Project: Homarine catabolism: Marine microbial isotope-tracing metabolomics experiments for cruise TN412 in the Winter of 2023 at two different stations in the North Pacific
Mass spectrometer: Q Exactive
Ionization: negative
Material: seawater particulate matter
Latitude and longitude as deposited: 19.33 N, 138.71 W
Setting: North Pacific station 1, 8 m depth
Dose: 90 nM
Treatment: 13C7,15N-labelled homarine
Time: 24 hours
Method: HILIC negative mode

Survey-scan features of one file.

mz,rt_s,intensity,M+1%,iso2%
68.024,179,4.8e4,-,-
61.009,179,4.5e4,-,-
105.935,179,4.4e4,-,-
116.933,180,3.6e5,-,-
61.017,180,2.4e5,-,-
95.975,181,4.4e4,-,-
117.020,182,1.3e5,-,-
97.003,182,5.5e4,-,-
168.077,182,5.1e4,-,-
151.039,184,6.0e4,-,-
270.111,185,4.3e4,-,-
125.035,186,2.8e5,-,-
176.046,186,6.3e4,-,-
80.011,186,5.3e4,-,-
78.918,186,4.3e4,-,-
119.060,187,2.9e5,-,-
89.013,187,2.7e5,-,-
158.072,187,1.8e5,-,-
107.037,187,1.8e5,-,-
134.059,187,1.4e5,-,-
115.029,187,1.3e5,-,-
228.089,187,1.2e5,-,-
211.073,187,1.2e5,-,-
187.073,187,1.1e5,-,-
224.094,187,9.7e4,-,-
182.047,187,8.2e4,-,-
158.054,187,7.9e4,-,-
131.060,187,7.8e4,-,-
154.061,187,7.1e4,-,-
83.043,187,6.8e4,-,-
108.044,187,6.4e4,-,-
179.093,187,6.4e4,-,-
251.105,187,6.0e4,-,-
107.060,187,5.8e4,-,-
64.005,187,5.4e4,-,-
170.072,187,5.1e4,-,-
147.075,187,5.1e4,-,-
220.084,187,4.9e4,-,-
181.051,187,4.8e4,-,-
240.089,187,4.7e4,-,-
149.035,187,4.5e4,-,-
240.100,189,5.2e4,-,-
96.959,190,1.7e5,-,-
101.035,190,5.0e4,-,-
61.001,191,4.4e5,-,-
188.082,191,4.4e4,-,-
61.017,192,9.5e4,-,-
199.170,192,4.3e4,-,-
124.990,193,2.4e5,-,-
187.098,195,5.7e4,-,-
185.046,195,5.3e4,-,-
100.003,195,4.9e4,-,-
293.176,196,5.6e4,-,-
253.121,196,5.5e4,-,-
226.085,196,5.3e4,-,-
198.078,197,3.0e5,13,-
213.089,197,2.3e5,-,-
160.062,197,2.0e5,-,-
237.089,197,1.6e5,-,-
108.039,197,1.6e5,-,-
109.051,197,1.4e5,-,-
176.082,197,1.4e5,-,-
119.048,197,1.3e5,-,-
230.105,197,1.3e5,-,-
218.105,197,1.1e5,-,-
242.105,197,1.1e5,-,-
147.030,197,1.1e5,-,-
215.105,197,1.0e5,-,-
252.100,197,8.7e4,-,-
176.093,197,7.9e4,-,-
192.089,197,7.0e4,-,-
126.066,197,6.7e4,-,-
61.027,197,6.6e4,-,-
266.116,197,6.6e4,-,-
170.072,197,6.1e4,-,-
160.087,197,5.9e4,-,-
66.017,197,5.6e4,-,-
232.084,197,5.5e4,-,-
214.109,197,5.0e4,-,-
93.019,197,4.4e4,-,-
61.011,197,4.3e4,-,-
172.051,198,6.3e4,-,-
175.098,198,6.1e4,-,-
154.061,198,5.2e4,-,-
217.084,198,5.0e4,-,-
140.046,199,1.1e5,-,-
64.018,199,5.8e4,-,-
206.046,202,5.0e4,-,-
148.112,202,4.9e4,-,-
215.069,202,4.4e4,-,-
149.071,202,6.8e4,-,-
61.005,203,8.2e4,-,-
209.045,203,7.0e4,-,-
257.116,203,6.2e4,-,-
187.081,203,5.9e4,-,-
207.088,203,5.1e4,-,-
135.019,203,4.8e4,-,-
147.075,203,4.7e4,-,-
121.029,205,2.3e5,-,-
114.055,205,4.8e4,-,-
226.085,205,4.3e4,-,-
115.003,205,4.3e4,-,-
95.975,205,4.3e4,-,-
127.003,207,6.8e4,-,-
87.008,207,4.9e4,-,-
215.009,207,4.9e4,-,-
93.019,207,4.4e4,-,-
239.105,208,1.2e5,-,-
293.176,208,7.0e4,-,-
96.019,208,4.4e4,-,-
115.075,209,2.1e5,-,-
61.027,209,7.0e4,-,-
121.040,210,2.9e5,-,-
61.036,210,8.0e4,-,-
80.024,210,7.5e4,-,-
116.034,210,6.1e4,-,-
214.109,210,5.9e4,-,-
64.005,210,5.2e4,-,-
160.087,210,5.2e4,-,-
115.014,210,4.7e4,-,-
126.030,210,4.7e4,-,-
112.059,210,4.3e4,-,-
89.023,211,4.8e4,-,-
135.038,212,5.3e4,-,-
162.030,212,5.2e4,-,-
190.081,212,4.7e4,-,-
135.970,214,7.6e4,-,-
138.941,214,5.8e4,-,-
212.132,215,4.3e4,-,-
238.128,215,4.2e4,-,-
83.032,219,5.0e4,-,-
61.017,220,3.7e5,-,-
74.993,220,1.3e5,-,-
61.027,220,7.6e4,-,-
253.121,220,5.8e4,-,-
178.073,224,6.8e4,-,-
134.046,224,5.7e4,-,-
93.018,224,4.7e4,-,-
218.068,224,4.6e4,-,-
128.034,224,4.3e4,-,-
90.009,225,4.3e5,-,-
215.105,225,5.8e4,-,-
269.116,225,5.1e4,-,-
176.046,225,4.8e4,-,-
202.109,225,4.3e4,-,-
96.032,226,4.3e4,-,-
251.105,228,7.0e4,-,-
103.029,228,6.7e4,-,-
108.032,228,6.4e4,-,-
149.071,228,5.9e4,-,-
71.013,228,4.7e4,-,-
101.035,228,4.3e4,-,-
195.067,228,4.2e4,-,-
205.073,228,9.4e4,-,-
72.992,228,6.5e4,-,-
192.089,228,5.4e4,-,-
266.116,228,5.0e4,-,-
163.070,228,4.9e4,-,-
240.089,228,4.5e4,-,-
157.012,228,4.3e4,-,-
133.991,230,1.1e5,-,-
240.100,230,5.7e4,-,-
114.935,233,2.0e5,-,-
85.028,233,1.5e5,-,-
79.956,233,4.8e4,-,-
115.075,234,1.9e5,-,-
357.062,235,6.5e4,-,-
560.875,235,6.0e4,-,-
206.046,237,4.8e4,-,-
240.089,237,4.8e4,-,-
185.046,238,5.7e4,-,-
182.047,238,5.4e4,-,-
68.024,238,5.0e4,-,-
231.100,238,4.6e4,-,-
82.048,238,4.5e4,-,-
61.027,239,8.4e4,-,-
172.051,239,6.3e4,-,-
215.069,239,4.8e4,-,-
171.138,239,4.6e4,-,-
134.046,240,5.4e4,-,-
168.077,240,5.2e4,-,-
92.013,240,4.4e4,-,-
74.993,241,1.3e5,-,-
153.066,243,4.5e4,-,-
61.011,244,5.3e4,-,-
107.024,244,4.3e5,-,-
111.019,244,2.1e5,-,-
188.057,244,1.5e5,-,-
152.082,244,8.5e4,-,-
187.098,244,7.2e4,-,-
64.005,244,6.8e4,-,-
126.066,244,6.1e4,-,-
151.039,244,5.7e4,-,-
232.084,244,5.5e4,-,-
170.996,244,4.9e4,-,-
184.007,244,4.3e4,-,-
188.083,244,4.3e4,-,-
205.109,244,4.2e4,-,-
137.071,245,9.0e4,-,-
293.176,245,5.0e4,-,-
